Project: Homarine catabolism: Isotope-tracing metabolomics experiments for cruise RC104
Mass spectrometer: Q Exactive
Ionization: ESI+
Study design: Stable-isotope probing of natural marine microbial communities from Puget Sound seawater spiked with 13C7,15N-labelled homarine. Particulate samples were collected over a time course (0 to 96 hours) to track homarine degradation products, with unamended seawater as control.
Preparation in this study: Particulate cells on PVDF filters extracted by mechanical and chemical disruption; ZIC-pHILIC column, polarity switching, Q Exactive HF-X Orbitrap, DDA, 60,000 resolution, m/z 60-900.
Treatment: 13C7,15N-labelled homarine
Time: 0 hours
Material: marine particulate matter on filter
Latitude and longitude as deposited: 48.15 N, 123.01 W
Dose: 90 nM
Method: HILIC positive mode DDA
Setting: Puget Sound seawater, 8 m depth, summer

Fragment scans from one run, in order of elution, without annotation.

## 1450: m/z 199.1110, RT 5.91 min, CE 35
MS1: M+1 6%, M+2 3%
peakList = [(69.0705, 33), (71.0498, 11), (72.0451, 10), (74.0972, 92), (95.0496, 10), (100.0760, 26), (111.0805, 11), (111.1171, 15), (141.0002, 26), (154.0533, 1000), (199.1117, 17)]

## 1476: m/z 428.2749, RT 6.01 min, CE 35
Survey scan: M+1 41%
peakList = [(56.0871, 350), (63.9302, 359), (68.9268, 334), (77.0364, 336), (98.8622, 466), (146.0076, 351), (171.1781, 342), (196.2531, 370), (226.8128, 475), (233.9055, 369), (258.0514, 387), (325.3293, 1000), (325.7308, 341), (358.8214, 424)]

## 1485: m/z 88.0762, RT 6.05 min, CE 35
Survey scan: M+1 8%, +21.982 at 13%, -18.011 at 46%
peakList = [(53.0394, 25), (70.0658, 739), (71.0498, 70), (72.9987, 32), (88.0762, 1000)]

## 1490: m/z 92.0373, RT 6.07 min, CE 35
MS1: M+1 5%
peakList = [(52.0190, 1000), (65.0267, 126), (66.0221, 73), (69.9394, 67), (72.9744, 66), (92.0373, 110)]

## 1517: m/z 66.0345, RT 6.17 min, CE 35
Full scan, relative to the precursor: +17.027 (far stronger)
peakList = [(58.0997, 31), (66.0346, 1000)]

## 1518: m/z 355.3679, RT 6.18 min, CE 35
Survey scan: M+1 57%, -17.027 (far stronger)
peakList = [(62.0609, 1000), (107.9216, 758), (226.8057, 957), (238.1724, 856)]

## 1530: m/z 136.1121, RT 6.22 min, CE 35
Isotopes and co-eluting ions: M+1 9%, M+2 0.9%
peakList = [(121.0887, 21), (136.1121, 1000)]

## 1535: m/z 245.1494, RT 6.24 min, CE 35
peakList = [(78.8865, 99), (96.0812, 101), (97.0656, 82), (114.0916, 1000), (125.1076, 324), (178.1871, 84), (183.0876, 86), (200.1285, 89), (203.7596, 89), (227.1391, 401), (228.1232, 268), (240.8302, 93), (245.1519, 531)]

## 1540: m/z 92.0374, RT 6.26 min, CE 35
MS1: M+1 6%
peakList = [(52.0190, 1000), (65.0268, 191), (86.0639, 63), (92.0375, 76)]

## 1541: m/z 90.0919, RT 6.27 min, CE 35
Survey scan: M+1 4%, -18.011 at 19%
peakList = [(70.0659, 57), (72.0815, 1000), (90.0919, 700)]

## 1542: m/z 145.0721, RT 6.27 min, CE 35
peakList = [(62.9299, 32), (100.0795, 48), (100.0857, 36), (101.0553, 68), (101.0615, 48), (101.0828, 11), (102.0587, 24), (103.9562, 7), (121.9664, 217), (130.0534, 25), (130.0598, 20), (131.0565, 7), (145.0723, 1000)]

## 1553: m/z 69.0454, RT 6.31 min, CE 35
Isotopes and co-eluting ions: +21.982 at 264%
peakList = [(69.0454, 1000)]

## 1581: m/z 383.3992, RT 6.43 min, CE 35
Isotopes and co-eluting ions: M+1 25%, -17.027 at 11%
peakList = [(77.9878, 125), (150.1961, 124), (166.0970, 132), (193.1333, 1000), (195.7923, 150), (196.1700, 190), (220.8525, 268), (220.8633, 192), (224.8719, 129), (313.1760, 273)]

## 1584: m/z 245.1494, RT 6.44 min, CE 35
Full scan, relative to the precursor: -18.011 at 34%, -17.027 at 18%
peakList = [(56.9360, 91), (71.0862, 134), (83.1048, 88), (100.0759, 224), (112.0165, 90), (114.0555, 112), (114.0916, 1000), (125.1075, 374), (210.1124, 123), (227.1391, 385), (228.1233, 203), (245.1521, 529)]

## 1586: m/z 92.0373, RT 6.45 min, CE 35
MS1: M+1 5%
peakList = [(52.0190, 1000), (65.0268, 227), (66.0220, 125), (92.0374, 73)]

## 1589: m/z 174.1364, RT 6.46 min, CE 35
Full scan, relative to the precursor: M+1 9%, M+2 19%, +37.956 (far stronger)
peakList = [(93.0576, 26), (94.0655, 11), (109.0920, 22), (110.0602, 20), (125.0473, 29), (127.1248, 198), (128.1311, 1000), (132.0810, 12), (137.0870, 19), (138.0929, 21), (157.1101, 12), (174.1364, 91)]

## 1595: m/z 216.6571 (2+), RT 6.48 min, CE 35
peakList = [(56.9082, 117), (57.0706, 115), (57.1552, 96), (69.2633, 110), (72.3452, 107), (78.0757, 104), (82.5714, 98), (86.1674, 102), (90.5818, 93), (95.0497, 596), (96.0529, 163), (105.0450, 182), (114.0913, 94), (142.9963, 1000), (143.9997, 359), (155.0700, 204), (160.0230, 634), (161.0263, 259), (161.0960, 174), (170.9634, 182), (173.0807, 145), (181.1588, 97), (188.9740, 120), (198.1488, 116), (255.7847, 92), (282.2206, 105), (299.2633, 104), (323.9555, 100)]

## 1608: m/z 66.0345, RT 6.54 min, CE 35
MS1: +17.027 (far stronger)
peakList = [(62.6356, 26), (63.8315, 33), (66.0345, 1000)]

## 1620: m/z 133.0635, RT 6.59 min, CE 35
peakList = [(52.9361, 518), (57.9072, 514), (71.0780, 596), (84.0094, 547), (105.0706, 1000), (109.8945, 640), (109.9494, 627), (127.9236, 511), (128.8494, 671)]

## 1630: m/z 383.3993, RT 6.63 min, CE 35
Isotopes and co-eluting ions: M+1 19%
peakList = [(180.9255, 135), (193.1336, 1000), (216.0071, 739), (301.9980, 267), (313.1761, 342), (343.8991, 119), (365.2065, 140), (379.2596, 181)]

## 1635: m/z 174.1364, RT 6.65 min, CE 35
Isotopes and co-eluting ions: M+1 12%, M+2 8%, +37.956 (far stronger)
peakList = [(113.0873, 12), (127.1249, 173), (128.1311, 1000), (129.1025, 12), (137.0867, 22), (157.1099, 14), (174.1365, 83)]

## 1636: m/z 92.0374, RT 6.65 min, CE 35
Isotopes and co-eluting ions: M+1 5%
peakList = [(52.0190, 1000), (65.0267, 127), (65.0609, 61), (92.0374, 124)]

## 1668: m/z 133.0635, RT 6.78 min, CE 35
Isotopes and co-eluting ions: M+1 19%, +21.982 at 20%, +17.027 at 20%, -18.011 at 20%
peakList = [(88.0221, 853), (105.0701, 1000)]

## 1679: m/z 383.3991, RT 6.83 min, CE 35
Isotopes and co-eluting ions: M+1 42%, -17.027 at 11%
peakList = [(78.9195, 174), (79.0010, 148), (85.0770, 138), (110.8523, 134), (193.1336, 1000), (197.0112, 121), (209.9289, 132), (219.1933, 256), (219.2056, 355), (265.2677, 125), (266.7310, 136), (313.1750, 387)]

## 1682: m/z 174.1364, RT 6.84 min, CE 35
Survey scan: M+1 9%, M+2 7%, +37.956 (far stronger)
peakList = [(51.8977, 10), (58.0658, 33), (109.0922, 11), (113.0867, 11), (127.1249, 170), (128.1311, 1000), (137.0869, 19), (174.1366, 82)]

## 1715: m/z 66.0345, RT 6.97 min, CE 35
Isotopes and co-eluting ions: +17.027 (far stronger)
peakList = [(53.0029, 28), (54.7847, 25), (61.4566, 26), (64.2287, 26), (66.0346, 1000)]

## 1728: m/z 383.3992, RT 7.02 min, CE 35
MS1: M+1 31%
peakList = [(74.0296, 176), (139.8557, 182), (193.1336, 1000), (313.1751, 393), (321.9229, 189), (326.8885, 216), (354.7355, 210)]

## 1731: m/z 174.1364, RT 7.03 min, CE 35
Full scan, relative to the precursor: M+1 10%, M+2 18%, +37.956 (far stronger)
peakList = [(58.0659, 32), (60.9871, 18), (101.9507, 18), (104.9115, 21), (113.0867, 18), (114.9288, 19), (124.1326, 19), (127.1247, 168), (128.1311, 1000), (137.0874, 20), (146.0604, 19), (156.1377, 22), (174.1366, 91)]

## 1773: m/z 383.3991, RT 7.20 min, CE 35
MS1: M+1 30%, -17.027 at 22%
peakList = [(51.9408, 162), (109.0831, 196), (116.9095, 181), (118.8604, 170), (193.1334, 1000), (220.8233, 442), (260.0275, 195), (365.2080, 346)]

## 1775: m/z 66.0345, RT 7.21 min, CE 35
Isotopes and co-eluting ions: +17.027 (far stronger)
peakList = [(58.4549, 24), (60.9087, 22), (62.2281, 30), (66.0346, 1000)]
